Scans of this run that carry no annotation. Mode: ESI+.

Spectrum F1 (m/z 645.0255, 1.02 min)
123.995   168; 127.013   138; 176.027   168; 402.897   241; 436.993   241; 464.852   138; 471.790   146; 521.196   211;
532.743   146; 550.825   175; 574.732   197; 578.684   146; 601.216   175; 622.018   131; 645.017   999

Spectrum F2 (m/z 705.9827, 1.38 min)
84.912   108; 349.897   89; 378.804   55; 459.962   86; 492.819   74; 557.812   65; 589.960   58; 602.017   83;
644.011   999; 645.024   120; 663.443   120; 705.979   221

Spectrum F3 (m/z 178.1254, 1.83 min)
119.049   260; 123.114   84; 136.928   51; 156.972   100; 158.120   103; 159.972   87; 178.123   999

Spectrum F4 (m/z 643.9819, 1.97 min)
190.947   704; 235.093   500; 329.930   954; 365.091   454; 409.094   477; 412.888   522; 468.711   726; 487.747   454;
490.963   567; 513.823   999; 545.820   636; 551.948   454; 558.651   545; 568.911   432; 602.003   500; 606.724   522;
641.494   477; 641.521   658

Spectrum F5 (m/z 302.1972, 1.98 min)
81.068   85; 102.093   370; 123.118   224; 177.114   56; 199.071   49; 199.131   66; 215.000   83; 280.912   90;
292.989   51; 302.199   999

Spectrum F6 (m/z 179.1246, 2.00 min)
91.054   292; 118.056   281; 119.049   999; 120.052   258; 132.002   337; 132.937   337; 134.989   269; 155.978   224;
179.123   685

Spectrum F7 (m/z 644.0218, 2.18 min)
331.803   360; 353.024   340; 433.994   440; 446.934   380; 463.782   479; 465.213   340; 465.789   380; 466.814   559;
485.109   420; 519.318   999; 537.991   380; 550.431   659; 556.959   859; 557.598   579; 596.181   380; 602.003   360;
605.120   460; 641.019   579

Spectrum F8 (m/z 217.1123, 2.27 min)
165.132   687; 192.996   999; 194.944   625; 214.190   781

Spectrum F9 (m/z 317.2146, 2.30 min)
149.061   581; 176.095   417; 208.885   298; 216.125   999; 241.088   298; 269.117   566; 312.223   373; 317.217   760

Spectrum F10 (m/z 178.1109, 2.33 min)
84.960   255; 91.057   433; 93.067   255; 98.022   289; 109.969   311; 119.049   999; 124.966   278; 155.028   377;
173.000   278; 176.086   311

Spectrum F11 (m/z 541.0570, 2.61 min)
116.028   36; 156.012   584; 158.008   23; 271.032   999; 272.032   141; 273.028   95

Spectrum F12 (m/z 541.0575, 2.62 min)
108.044   32; 116.028   37; 156.012   442; 157.014   21; 158.008   35; 271.032   999; 272.034   145; 273.028   86

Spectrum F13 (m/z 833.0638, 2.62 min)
293.014   999; 294.015   112; 295.010   84; 563.039   192; 564.039   44; 565.038   56

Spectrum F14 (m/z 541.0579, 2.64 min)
108.045   35; 156.011   613; 157.011   54; 271.032   999; 272.036   120; 273.028   58; 497.167   25

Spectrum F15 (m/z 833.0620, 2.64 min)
156.013   26; 159.835   20; 271.036   36; 293.015   999; 294.015   33; 295.008   101; 311.023   51; 334.048   27;
563.037   324; 564.042   41; 565.037   29

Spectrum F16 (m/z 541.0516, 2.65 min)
116.025   71; 118.022   49; 125.031   65; 154.107   57; 155.979   87; 156.010   206; 269.144   51; 270.846   63;
271.033   999; 272.033   293; 273.030   114; 363.007   45; 406.730   49; 458.930   53; 460.873   67; 475.986   55;
484.405   63; 522.082   45

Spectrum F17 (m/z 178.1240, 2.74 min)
91.055   79; 119.043   82; 145.051   96; 149.971   82; 150.016   82; 168.984   76; 172.954   93; 178.123   999

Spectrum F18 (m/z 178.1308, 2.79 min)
119.048   999; 126.972   305; 129.072   661; 131.086   339; 136.882   339; 136.931   474; 143.085   423; 145.063   728;
150.017   508; 153.084   423; 156.117   423; 163.955   407; 167.022   373; 172.949   457

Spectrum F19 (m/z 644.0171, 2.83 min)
239.858   44; 350.171   75; 363.012   64; 415.312   94; 441.087   89; 484.859   80; 501.306   58; 511.001   44;
517.816   66; 518.028   108; 533.663   47; 542.913   111; 559.795   61; 562.961   53; 599.962   55; 612.875   89;
642.497   72; 644.017   999

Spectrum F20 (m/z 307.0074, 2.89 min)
81.071   65; 84.960   80; 111.045   80; 117.069   93; 247.063   77; 268.326   80; 278.875   124; 305.069   56;
305.156   77; 307.003   999

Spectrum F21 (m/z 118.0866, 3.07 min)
76.936   28; 118.087   999

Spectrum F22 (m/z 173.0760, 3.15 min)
87.043   148; 90.905   136; 121.030   74; 125.981   128; 127.074   71; 128.104   105; 131.931   116; 131.984   85;
132.005   85; 173.078   999

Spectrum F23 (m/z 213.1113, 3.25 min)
111.085   84; 126.093   102; 143.994   58; 172.959   63; 195.140   47; 201.879   66; 213.111   999

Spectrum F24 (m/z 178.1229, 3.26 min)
96.992   87; 119.052   138; 135.917   81; 158.960   66; 178.124   999

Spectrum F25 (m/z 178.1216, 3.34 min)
92.058   66; 92.071   71; 95.066   86; 119.047   121; 133.013   45; 136.095   50; 136.934   58; 139.024   61;
146.953   63; 153.018   71; 154.952   103; 159.979   63; 178.124   999

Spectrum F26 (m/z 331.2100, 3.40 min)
135.117   24; 136.917   11; 151.105   12; 166.946   13; 178.976   12; 217.041   13; 227.062   21; 237.993   25;
267.057   17; 269.812   31; 290.042   20; 294.028   17; 310.949   17; 319.147   18; 326.773   12; 329.140   18;
329.190   108; 331.209   999

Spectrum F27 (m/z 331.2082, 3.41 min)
79.051   27; 89.065   33; 116.987   24; 124.949   27; 149.059   28; 170.053   27; 176.899   19; 178.979   21;
239.111   24; 246.881   23; 253.015   33; 273.105   21; 307.209   45; 315.158   25; 328.839   23; 329.193   146;
329.227   37; 331.209   999

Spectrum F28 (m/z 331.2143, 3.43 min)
113.964   67; 131.032   51; 135.003   67; 159.031   46; 167.092   69; 211.044   51; 223.133   90; 247.064   41;
265.256   54; 266.965   95; 276.131   54; 297.120   62; 313.044   67; 319.054   64; 328.953   74; 329.199   167;
331.210   999

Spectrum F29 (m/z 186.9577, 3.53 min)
75.026   136; 98.992   117; 99.062   107; 107.947   107; 127.094   110; 129.060   58; 136.949   55; 137.967   84;
145.106   159; 163.091   75; 163.117   999; 164.116   263; 169.126   88; 171.900   97; 181.127   354; 181.871   101;
181.948   237; 182.127   81

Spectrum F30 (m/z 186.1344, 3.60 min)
77.008   100; 89.045   81; 97.054   55; 103.038   52; 118.939   52; 121.066   69; 127.095   78; 144.977   55;
145.106   283; 147.966   95; 155.061   62; 163.116   999; 164.108   50; 181.124   57; 186.131   202

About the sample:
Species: Homo sapiens
Acquired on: maXis
Study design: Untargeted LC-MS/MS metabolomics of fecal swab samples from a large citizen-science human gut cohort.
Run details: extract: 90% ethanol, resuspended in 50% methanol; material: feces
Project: AmericanGut3K dataset
MassIVE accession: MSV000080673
